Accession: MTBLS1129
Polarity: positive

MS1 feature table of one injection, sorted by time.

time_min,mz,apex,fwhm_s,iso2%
6.55,231.907,3.7e3,27,-
6.56,411.093,1.7e4,3,24
6.56,452.372,1.4e4,3,-
6.56,184.002,7.9e3,30,-
6.56,255.942,6.6e3,3,-
6.56,239.966,6.0e3,28,-
6.56,236.999,4.5e3,2,-
6.56,371.099,4.3e3,4,-
6.56,167.012,9.4e3,32,-
6.56,603.535,3.6e3,4,-
6.57,326.377,6.5e3,3,-
6.57,217.104,4.6e3,5,-
6.57,126.992,3.7e3,6,-
6.58,759.578,3.5e3,3,-
6.58,255.945,6.5e3,5,-
6.59,512.309,6.2e3,3,-
6.59,524.297,2.6e4,6,5
6.59,562.245,4.3e3,9,-
6.61,414.356,7.5e3,3,-
6.61,358.365,6.3e3,3,-
6.61,824.537,3.8e3,4,-
6.61,237.002,3.7e3,3,-
6.61,244.146,5.8e3,2,-
6.61,965.569,4.5e3,3,-
6.61,546.278,4.1e3,6,-
6.61,390.277,4.0e3,4,-
6.62,483.288,1.8e4,3,-
6.62,464.814,1.6e4,3,-
6.62,482.233,1.5e4,4,-
6.62,243.647,1.5e4,5,-
6.62,441.207,9.7e3,5,-
6.62,520.235,7.9e3,5,52
6.62,808.583,5.5e3,6,93
6.62,465.811,5.1e3,2,-
6.62,261.130,4.0e3,5,-
6.62,587.238,3.7e3,3,-
6.62,279.609,3.6e3,4,-
6.62,292.300,1.9e4,3,-
6.62,443.248,1.3e4,4,-
6.62,565.255,8.3e3,6,-
6.62,310.307,7.0e3,5,-
6.62,725.553,4.8e3,3,-
6.62,965.557,3.9e3,4,-
6.63,530.357,1.4e4,3,-
6.63,273.663,1.3e4,4,-
6.63,525.306,7.5e3,3,-
6.63,446.301,6.0e3,4,-
6.63,528.341,5.0e3,3,-
6.63,632.218,4.2e3,5,-
6.63,780.514,7.6e3,2,-
6.63,632.322,3.8e3,3,-
6.64,293.662,1.9e4,4,-
6.64,309.278,1.6e4,3,-
6.64,507.357,6.9e3,3,-
6.64,293.666,2.1e4,3,-
6.65,253.633,8.2e3,3,-
6.65,450.294,9.7e3,5,-
6.65,463.215,4.0e3,5,-
6.66,736.481,7.9e3,4,-
6.66,375.250,5.0e3,3,-
6.66,272.936,4.4e3,11,-
6.68,594.307,4.6e3,3,-
6.69,692.458,7.4e3,4,-
6.70,343.222,5.0e3,4,-
6.70,722.501,4.7e3,5,-
6.70,126.992,3.6e3,8,-
6.70,349.294,1.4e4,4,-
6.70,151.095,7.0e3,4,-
6.70,570.243,5.9e3,5,-
6.70,217.104,5.2e3,5,-
6.70,722.510,5.0e3,4,-
6.71,467.329,6.9e3,5,-
6.71,394.354,6.8e3,3,-
6.71,245.635,6.5e3,2,-
6.71,244.146,4.1e3,1,-
6.72,464.703,2.1e4,3,-
6.72,483.287,1.1e4,4,-
6.72,228.233,8.5e3,3,-
6.72,465.537,6.4e3,3,-
6.72,464.814,6.0e3,3,-
6.72,293.609,6.5e3,4,-
6.72,678.476,6.3e3,5,-
6.72,780.536,4.3e3,5,-
6.73,474.295,7.2e3,5,-
6.73,472.362,5.9e3,26,-
6.73,447.220,4.5e3,5,-
6.73,725.554,3.9e3,6,-
6.73,648.434,6.4e3,5,-
6.73,509.378,3.5e3,3,-
6.74,810.596,4.9e3,9,-
6.74,634.450,8.5e3,5,-
6.74,490.260,3.6e3,3,-
6.76,604.406,5.7e3,3,-
6.77,590.425,1.0e4,5,-
6.77,494.316,7.5e3,41,-
6.78,546.399,9.8e3,5,-
6.78,115.963,9.1e3,72,-
6.78,229.139,4.8e3,17,-
6.79,788.612,6.6e3,21,-
6.79,349.274,4.6e3,4,-
6.79,437.195,3.6e3,13,-
6.79,512.310,7.3e3,3,-
6.79,536.370,6.8e3,6,-
6.79,485.231,4.5e3,4,-
6.80,560.391,5.3e3,3,-
6.80,255.942,6.4e3,19,-
6.80,507.330,5.6e3,4,-
6.80,272.933,4.4e3,12,-
6.81,502.373,6.6e3,5,-
6.81,463.302,5.8e3,5,-
6.81,458.349,3.9e3,5,-
6.82,125.085,9.1e3,11,-
6.82,360.359,9.0e3,3,-
6.83,375.249,8.4e3,8,-
6.83,419.276,7.6e3,4,-
6.83,125.082,7.3e3,3,-
6.83,362.237,4.5e3,15,-
6.84,447.217,6.4e3,4,-
6.84,239.962,5.2e3,3,-
6.84,428.584,4.1e3,3,-
6.84,452.530,6.5e3,3,-
6.84,722.517,4.4e3,5,-
6.84,151.034,4.2e3,17,-
6.84,165.048,3.8e3,6,-
6.85,474.295,1.9e4,3,-
6.85,516.365,4.5e3,2,-
6.85,124.960,4.4e3,27,-
6.85,280.300,3.5e3,4,-
6.86,324.289,4.6e3,3,-
6.86,346.269,3.9e3,4,-
6.86,440.373,3.6e3,3,-
6.87,477.225,8.7e3,4,-
6.87,313.273,6.3e3,8,-
6.87,507.268,4.8e3,6,-
6.88,520.276,1.3e4,3,-
6.88,261.137,8.8e3,5,-
6.88,482.546,4.4e3,2,-
6.88,477.232,9.2e3,3,-
6.88,523.233,4.4e3,6,-
6.88,117.958,3.7e3,141,-
6.89,472.356,5.5e3,3,-
6.89,808.584,5.0e3,2,-
6.90,547.353,9.7e3,3,-
6.90,608.323,7.8e3,4,-
6.90,323.637,3.8e3,4,-
6.90,516.385,3.8e3,8,-
6.90,524.602,6.0e3,3,-
6.90,69.994,4.4e3,38,-
6.91,312.361,8.1e3,3,-
6.91,282.164,7.9e3,3,-
6.91,125.082,7.7e3,3,-
6.91,450.288,5.1e3,16,-
6.91,339.288,3.9e3,11,-
6.92,669.418,5.0e3,24,-
6.92,412.779,4.6e3,24,-
6.93,400.375,5.5e3,3,-
6.95,398.760,3.5e3,12,-
6.95,437.188,3.6e3,3,-
6.96,478.329,9.7e3,4,-
6.96,337.103,4.7e3,31,-
6.96,362.244,3.9e3,4,-
6.96,309.203,1.8e4,3,-
6.96,399.770,7.4e3,41,-
6.96,229.139,4.9e3,11,-
6.96,538.341,3.7e3,5,-
6.97,413.269,5.9e3,21,-
6.97,406.264,5.5e3,17,-
6.97,412.777,4.2e3,19,-
6.97,244.114,3.8e3,4,-
6.97,225.911,1.1e4,30,-
6.97,480.402,1.1e4,4,-
6.97,431.254,8.1e3,7,-
6.97,627.533,6.4e3,32,-
6.97,487.210,6.3e3,5,-
6.97,297.237,3.8e3,5,-
6.97,577.521,3.6e3,20,-
6.98,471.246,7.0e3,6,-
6.99,508.336,5.1e3,3,-
6.99,285.241,9.3e3,4,-
6.99,628.381,6.9e3,4,-
6.99,387.205,4.7e3,3,-
7.00,428.332,5.6e3,3,-
7.00,725.554,2.5e4,3,-
7.00,780.548,1.9e4,3,-
7.00,448.289,1.3e4,3,-
7.00,441.186,7.8e3,4,-
7.00,572.373,6.7e3,2,-
7.00,403.230,4.9e3,4,-
7.00,832.578,4.7e3,4,-
7.00,620.193,4.4e3,5,-
7.00,754.536,4.2e3,4,-
7.00,756.544,3.8e3,4,-
7.01,198.938,1.6e4,1,-
7.01,101.948,1.3e4,1,-
7.02,566.275,2.1e4,3,8
7.02,370.365,1.3e4,4,-
7.02,399.216,1.2e4,3,-
7.02,550.386,7.5e3,3,-
7.02,588.257,7.3e3,4,-
7.02,529.257,7.0e3,3,-
